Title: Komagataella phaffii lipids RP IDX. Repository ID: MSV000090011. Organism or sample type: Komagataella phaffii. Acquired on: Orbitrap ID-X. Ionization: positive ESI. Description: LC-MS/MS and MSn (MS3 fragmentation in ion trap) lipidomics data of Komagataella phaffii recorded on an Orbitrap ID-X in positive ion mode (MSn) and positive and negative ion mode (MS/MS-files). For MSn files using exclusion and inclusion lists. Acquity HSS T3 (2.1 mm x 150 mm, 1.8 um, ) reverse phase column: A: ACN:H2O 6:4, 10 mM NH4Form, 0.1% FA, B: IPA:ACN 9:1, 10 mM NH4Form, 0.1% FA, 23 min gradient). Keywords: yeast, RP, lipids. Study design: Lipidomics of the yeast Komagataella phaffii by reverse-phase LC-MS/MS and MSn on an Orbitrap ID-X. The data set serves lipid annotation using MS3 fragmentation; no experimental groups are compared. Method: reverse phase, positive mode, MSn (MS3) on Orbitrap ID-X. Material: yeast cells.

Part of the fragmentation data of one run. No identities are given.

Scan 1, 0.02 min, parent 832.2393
  355.0410 , 999
  429.4150 , 215
  281.1831 , 214
  105.0191 , 197
  569.6740 , 156
  414.8200 , 144
  717.5320 , 135
  225.2211 , 128
  284.9901 , 116
  423.9430 , 114
  221.0271 , 106
  368.9420 , 87
  89.0460 , 84
  269.2801 , 82
  503.0610 , 79
  488.7310 , 79
  320.7140 , 76
  120.8640 , 72
  475.2720 , 67
  298.8921 , 66
  399.4500 , 66
  304.0251 , 59
  288.9180 , 58
  429.0100 , 57
  149.0291 , 52
  425.3580 , 47

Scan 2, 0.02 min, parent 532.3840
  515.3911 , 999
  133.0070 , 344
  88.9881 , 162
  403.1510 , 150
  124.0031 , 120
  165.0160 , 120
  309.1601 , 114
  120.8980 , 93
  515.9410 , 92
  209.0790 , 92
  497.7340 , 91
  397.1190 , 84
  86.9571 , 69
  373.8110 , 69
  385.2890 , 64
  260.1510 , 62
  250.9990 , 58
  246.8420 , 53
  255.1210 , 46
  192.0760 , 45

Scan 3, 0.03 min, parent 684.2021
  429.1110 , 999
  358.9221 , 547
  354.9950 , 358
  340.9050 , 195
  299.1040 , 139
  220.9110 , 122
  489.0090 , 116
  284.8980 , 98
  400.9320 , 96
  239.1381 , 94
  367.9661 , 83
  343.9711 , 73
  402.9260 , 73
  359.2880 , 60
  430.5150 , 59
  360.3880 , 57
  428.7000 , 57
  492.9470 , 54
  610.5070 , 52
  121.0920 , 52
  158.9410 , 51
  375.1140 , 48
  651.1990 , 46
  225.0610 , 46
  413.0590 , 43
  288.7590 , 40

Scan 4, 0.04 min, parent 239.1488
  88.9470 , 999
  133.0240 , 393
  90.9001 , 185
  180.8701 , 152
  118.9560 , 133
  195.0720 , 88
  95.0000 , 81
  211.1830 , 78
  178.9751 , 58
  221.1160 , 55
  189.1651 , 51

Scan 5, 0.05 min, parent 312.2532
  183.1191 , 999
  245.0200 , 143
  121.1030 , 103
  90.8870 , 97
  192.9220 , 74
  112.0740 , 72
  130.0130 , 50
  88.9190 , 49
  138.0220 , 46
  72.8820 , 46
  182.1631 , 43

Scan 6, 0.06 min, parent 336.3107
  151.0681 , 999
  89.0110 , 338
  207.0821 , 91
  133.0971 , 83
  271.9960 , 63
  220.9220 , 61
  171.1470 , 61
  85.0480 , 60
  286.7711 , 60
  268.9480 , 59
  198.0320 , 44
  291.0980 , 42
  113.0040 , 41

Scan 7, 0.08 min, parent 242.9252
  106.9190 , 999
  201.0840 , 440
  207.9860 , 292
  226.0030 , 234
  201.9800 , 199
  122.9960 , 156
  144.9230 , 139
  190.0670 , 130
  176.0070 , 117
  217.9910 , 115
  114.0090 , 106
  80.9250 , 105
  138.1530 , 97
  136.9670 , 79

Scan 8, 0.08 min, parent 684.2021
  429.1351 , 999
  239.0500 , 292
  324.8271 , 223
  355.1161 , 216
  225.1230 , 141
  340.9390 , 118
  355.6560 , 110
  358.8960 , 108
  519.6340 , 90
  227.1681 , 79
  385.0510 , 75
  308.1160 , 62
  230.2160 , 60
  428.7460 , 60
  337.0160 , 58
  634.1950 , 52
  412.4921 , 51

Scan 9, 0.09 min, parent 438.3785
  239.0560 , 999
  89.0330 , 696
  133.0750 , 346
  421.1480 , 229
  85.9080 , 169
  131.0080 , 94
  255.8680 , 77
  319.2730 , 75
  91.1250 , 63
  159.0040 , 59
  304.1460 , 40

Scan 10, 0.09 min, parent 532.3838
  515.3560 , 999
  403.2030 , 467
  209.0790 , 275
  165.0521 , 241
  277.2971 , 195
  435.8361 , 179
  221.2480 , 142
  516.2120 , 134
  89.0790 , 132
  259.3140 , 124
  289.1650 , 122
  177.0220 , 121
  454.7140 , 116
  404.0060 , 116
  314.9270 , 101
  473.3940 , 92
  87.0770 , 92
  418.1001 , 77
  276.8940 , 69
  328.9360 , 65

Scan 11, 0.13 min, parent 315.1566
  185.0190 , 999
  168.9070 , 758
  165.0580 , 689
  258.7660 , 617
  268.8340 , 610
  88.9840 , 575
  222.9631 , 572
  272.9490 , 556
  195.2280 , 507
  166.9350 , 392
  212.7920 , 387

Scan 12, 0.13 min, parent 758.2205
  299.0880 , 999
  503.1860 , 692
  341.1210 , 379
  359.2591 , 313
  503.5481 , 281
  281.2230 , 249
  415.0911 , 184
  280.8951 , 182
  504.3840 , 182
  344.8881 , 180
  149.1230 , 166
  347.9450 , 161
  373.1800 , 158
  604.0180 , 142
  184.0110 , 132
  487.0470 , 117
  400.9870 , 105
  295.0341 , 98
  326.7670 , 93
  429.2730 , 93
  443.5060 , 91
  238.8470 , 78
  428.9500 , 69
  289.1670 , 69
  576.8140 , 62
  433.0250 , 51

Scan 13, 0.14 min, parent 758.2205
  281.0351 , 999
  429.0040 , 366
  503.0190 , 267
  341.0170 , 241
  415.0421 , 184
  503.3730 , 165
  355.0380 , 98
  711.6910 , 95
  264.9390 , 89
  690.8680 , 67
  689.8480 , 61
  503.7440 , 53
  428.3630 , 46
  723.4321 , 45

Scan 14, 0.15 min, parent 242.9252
  106.9370 , 999
  201.1371 , 549
  123.1260 , 395
  215.0770 , 265
  164.9800 , 239
  219.7731 , 155
  189.0530 , 150
  70.9841 , 136
  156.9380 , 135
  224.9460 , 133
  142.0570 , 129
  225.9450 , 123
  97.8540 , 108
  114.9050 , 105
  68.0291 , 102
  196.2380 , 100
  108.1250 , 88
  160.0120 , 85
  149.0750 , 79
  216.0180 , 77

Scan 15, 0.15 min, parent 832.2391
  355.0990 , 999
  428.9210 , 334
  414.9960 , 227
  281.0480 , 181
  503.0230 , 154
  221.0890 , 145
  359.1650 , 125
  149.1011 , 122
  224.8950 , 116
  369.2490 , 115
  513.6180 , 114
  400.8250 , 113
  239.7520 , 97
  815.4960 , 94
  285.1091 , 91
  239.1230 , 83
  284.2490 , 82
  157.1591 , 78
  91.0910 , 69
  298.9600 , 69
  133.0030 , 61
  250.8550 , 57
  101.1021 , 48

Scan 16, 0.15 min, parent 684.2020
  429.1730 , 999
  354.9620 , 706
  359.0500 , 309
  238.9191 , 279
  358.7290 , 245
  480.5030 , 196
  341.0780 , 193
  355.8030 , 165
  428.6870 , 149
  667.5460 , 123
  390.9630 , 101
  342.8010 , 100
  227.2500 , 97
  492.9480 , 95
  528.1170 , 90
  166.8920 , 86
  372.3380 , 82
  192.8680 , 80
  343.8790 , 65
  358.4090 , 64
  149.0180 , 58
  281.9180 , 52
  413.8640 , 46
  214.9210 , 43
  514.6120 , 43

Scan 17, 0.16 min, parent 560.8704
  288.8290 , 999
  425.0960 , 165
  289.2470 , 164
  132.9190 , 127
  221.0340 , 112
  543.4400 , 99
  362.7270 , 86
  477.9380 , 81
  221.8351 , 78
  404.1360 , 53

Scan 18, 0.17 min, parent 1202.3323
  147.1149 , 999
  147.1075 , 975
  147.0951 , 555
  355.0691 , 474
  429.0872 , 423
  335.2632 , 398
  665.1755 , 357
  1025.1040 , 343
  902.9633 , 337
  730.7923 , 319
  242.0109 , 315
  241.8281 , 299
  191.1414 , 290
  181.9742 , 270
  286.3373 , 269
  220.7723 , 264
  151.9369 , 248
  147.0856 , 236

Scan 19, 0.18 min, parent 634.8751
  226.9570 , 999
  362.9441 , 354
  431.0831 , 178
  158.9540 , 116
  294.7501 , 85
  577.2160 , 82
  273.2010 , 67
  414.2431 , 67
  575.2190 , 56
  599.5920 , 50
  183.0570 , 47
  498.7550 , 46
  90.9910 , 42

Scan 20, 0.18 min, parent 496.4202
  283.1570 , 999
  271.0951 , 356
  89.0701 , 314
  133.1210 , 206
  292.8531 , 185
  451.1660 , 159
  220.8371 , 122
  382.9810 , 102
  195.2120 , 95
  194.7980 , 95
  131.0690 , 86
  479.2830 , 85
  280.9250 , 76
  283.9050 , 76
  375.2130 , 74
  159.0750 , 69
  422.9001 , 67
  86.9910 , 60
  142.8730 , 58
  105.1420 , 56
  248.9640 , 50

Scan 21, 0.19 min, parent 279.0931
  250.9720 , 999
  148.9611 , 976
  223.1111 , 672
  219.0230 , 465
  195.1980 , 293
  201.0710 , 254
  221.0740 , 212
  163.1640 , 194
  166.8730 , 192
  261.1721 , 182
  171.1270 , 158
  110.8951 , 105
  252.0040 , 88
  177.0650 , 88
  80.9750 , 84
  87.0100 , 80

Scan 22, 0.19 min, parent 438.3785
  239.1270 , 999
  89.0750 , 205
  133.0510 , 186
  421.2860 , 160
  234.7380 , 80
  289.0961 , 68
  151.1820 , 52
  166.0170 , 51
  227.0560 , 51
  349.7950 , 44

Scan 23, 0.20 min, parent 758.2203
  503.1071 , 999
  299.0612 , 767
  429.0872 , 699
  758.2223 , 574
  147.1061 , 495
  355.0694 , 373
  147.1119 , 359
  359.0295 , 348
  726.1702 , 267
  530.2480 , 264
  147.1006 , 260
  678.7254 , 237
  147.1192 , 235
  480.1815 , 230
  282.8617 , 223
  498.6679 , 218
  443.8871 , 218
  147.1252 , 187
  141.1077 , 177
  112.1376 , 134
  88.8819 , 106
  87.8673 , 99

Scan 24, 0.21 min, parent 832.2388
  355.0840 , 999
  299.1420 , 357
  428.8070 , 205
  400.9280 , 132
  280.8230 , 120
  429.2240 , 117
  221.0830 , 115
  224.9190 , 109
  358.3220 , 80
  285.1560 , 73
  148.9070 , 70
  502.9600 , 61
  832.2440 , 55
  537.8550 , 55
  313.0520 , 55
  638.7380 , 55
  88.9530 , 49
  340.9920 , 47
  353.7060 , 44

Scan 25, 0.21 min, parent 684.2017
  429.0930 , 999
  355.1521 , 327
  225.0361 , 280
  220.8601 , 152
  280.9970 , 136
  345.0200 , 135
  412.9990 , 115
  267.9320 , 112
  640.4750 , 112
  358.9450 , 112
  478.3591 , 74
  149.1540 , 67
  288.8850 , 47

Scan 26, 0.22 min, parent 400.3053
  271.2530 , 999
  383.3160 , 512
  121.0270 , 195
  89.0150 , 162
  165.0300 , 161
  133.0890 , 146
  327.0770 , 106
  72.0861 , 102
  356.1370 , 101
  358.7540 , 74
  152.9860 , 64
  277.0770 , 62
  296.8420 , 62
  94.9440 , 59
  282.7420 , 56
  289.1860 , 45
  145.1050 , 44

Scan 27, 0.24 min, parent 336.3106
  151.0441 , 999
  89.0451 , 591
  318.9370 , 113
  113.0951 , 112
  307.6960 , 62
  222.7640 , 51
  133.0770 , 44

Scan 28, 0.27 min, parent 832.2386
  355.0570 , 999
  221.2120 , 305
  281.1860 , 269
  414.8280 , 201
  815.4951 , 174
  429.0240 , 174
  288.9400 , 150
  355.4100 , 142
  299.0840 , 138
  488.9001 , 138
  460.7740 , 134
  239.1890 , 131
  424.0840 , 128
  300.2120 , 127
  128.8680 , 115
  225.0140 , 95
  400.8080 , 93
  522.7340 , 92
  284.9090 , 90
  536.5940 , 89
  435.8050 , 67
  485.4190 , 61
  427.6971 , 59
  226.9440 , 53

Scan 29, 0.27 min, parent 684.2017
  428.9881 , 999
  358.9740 , 905
  355.0560 , 355
  224.8320 , 199
  385.0700 , 170
  341.0190 , 129
  429.3900 , 116
  489.0790 , 110
  456.3020 , 105
  175.0750 , 94
  149.0390 , 90
  133.0301 , 89
  364.7780 , 89
  382.7190 , 88
  298.9140 , 84
  239.2210 , 83
  401.1001 , 78
  240.2100 , 73
  243.0760 , 65
  229.9220 , 48

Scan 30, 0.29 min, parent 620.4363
  277.1761 , 999
  89.0600 , 421
  603.5690 , 369
  133.1050 , 202
  304.9460 , 157
  416.6750 , 127
  146.9040 , 115
  305.2720 , 114
  104.9830 , 113
  251.2670 , 108
  281.1671 , 103
  394.8080 , 103
  367.1450 , 103
  221.1630 , 94
  554.7450 , 92
  523.8990 , 85
  218.9880 , 84
  488.4570 , 83
  575.3170 , 81
  233.2130 , 80
  540.4650 , 72
  158.9150 , 70
  438.9581 , 67
  165.0340 , 61
  417.7870 , 60
  120.9470 , 59
  420.7970 , 57
  303.0311 , 55
  279.0790 , 48
  244.7630 , 47
  368.9600 , 40

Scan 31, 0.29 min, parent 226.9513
  90.9611 , 999
  85.0041 , 184
  126.0020 , 123
  158.9780 , 99

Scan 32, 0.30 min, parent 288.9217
  91.0040 , 999
  220.9560 , 696
  171.0410 , 335
  225.2260 , 80
  272.0520 , 64
  246.9310 , 60
  215.1940 , 50

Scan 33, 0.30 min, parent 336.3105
  150.8940 , 999
  88.9680 , 303
  158.9250 , 146
  171.0720 , 121
  113.0471 , 115
  70.9720 , 99
  86.9820 , 98
  91.0040 , 82
  195.0660 , 78
  274.1940 , 71
  285.9290 , 60
  276.1151 , 48

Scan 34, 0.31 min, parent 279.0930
  223.0221 , 999
  219.1540 , 798
  250.9661 , 600
  201.0010 , 403
  148.9481 , 387
  164.8390 , 331
  195.0230 , 255
  179.0640 , 154
  247.1830 , 139
  185.0981 , 127
  107.0130 , 112
  232.9490 , 106
  159.0810 , 102
  107.9150 , 97
  178.0620 , 86
  124.9260 , 68
  220.8720 , 63
  146.8411 , 63
  87.1180 , 61
  130.9300 , 55
  180.9021 , 55

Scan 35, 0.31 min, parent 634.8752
  226.9830 , 999
  294.9001 , 139
  362.7900 , 112
  370.9180 , 102
  385.0150 , 97
  499.0810 , 91
  335.3890 , 86
  470.4750 , 77
  286.0251 , 76
  411.2010 , 71
  413.1190 , 62
  560.0940 , 59
  542.1290 , 41

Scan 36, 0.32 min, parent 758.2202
  299.0521 , 999
  503.1871 , 646
  148.9510 , 434
  354.9490 , 426
  281.0701 , 408
  359.0880 , 350
  429.0990 , 349
  414.9571 , 314
  183.9400 , 263
  221.2420 , 246
  758.2120 , 226
  565.4080 , 162
  300.0851 , 160
  345.0990 , 151
  222.8470 , 136
  282.9110 , 131
  294.9150 , 116
  232.0640 , 108
  288.9520 , 105
  725.1130 , 86
  340.9400 , 84
  563.4270 , 70
  486.6580 , 69
  304.9340 , 64
  403.0360 , 61
  358.3800 , 55
  238.8530 , 52

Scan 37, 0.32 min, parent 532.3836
  515.4760 , 999
  396.7310 , 645
  133.1080 , 546
  321.1521 , 364
  403.3540 , 250
  392.7390 , 212
  165.1531 , 198
  403.0380 , 176
  299.2560 , 175
  413.1690 , 170
  464.7021 , 152
  209.1770 , 146
  146.9710 , 134
  210.8100 , 125
  259.8951 , 119
  89.0530 , 118
  410.9910 , 115
  107.0010 , 114
  300.8710 , 108
  177.2180 , 106
  497.7390 , 104
  259.2150 , 102
  295.8820 , 100
  279.3120 , 94
  315.1390 , 85

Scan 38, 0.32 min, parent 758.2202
  281.0510 , 999
  503.1501 , 701
  429.0270 , 603
  415.1790 , 230
  354.9881 , 182
  690.6780 , 159
  340.9240 , 136
  267.0340 , 79
  249.2631 , 76
  689.8800 , 66
  689.5150 , 63
  327.0150 , 60
  621.6910 , 55
  622.7480 , 54
  653.4690 , 54
  299.0930 , 52
  281.7360 , 51
  264.8990 , 44

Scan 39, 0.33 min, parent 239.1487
  133.0500 , 999
  163.1430 , 739
  194.0901 , 371
  195.2081 , 369
  154.9541 , 209
  72.8750 , 155
  87.0060 , 154
  203.1170 , 152
  180.8950 , 114

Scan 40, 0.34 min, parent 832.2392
  354.9920 , 999
  281.2841 , 329
  341.1260 , 229
  221.0640 , 209
  149.0000 , 195
  583.0961 , 144
  368.9910 , 141
  302.9930 , 139
  298.9140 , 131
  814.5530 , 129
  299.2740 , 128
  242.9390 , 114
  489.0850 , 110
  225.0661 , 110
  736.8540 , 97
  415.1180 , 95
  815.6121 , 94
  625.3000 , 86
  711.6610 , 84
  284.9870 , 77
  226.9890 , 77
  338.9960 , 68
  239.1830 , 62
  425.0270 , 46
  88.8670 , 43
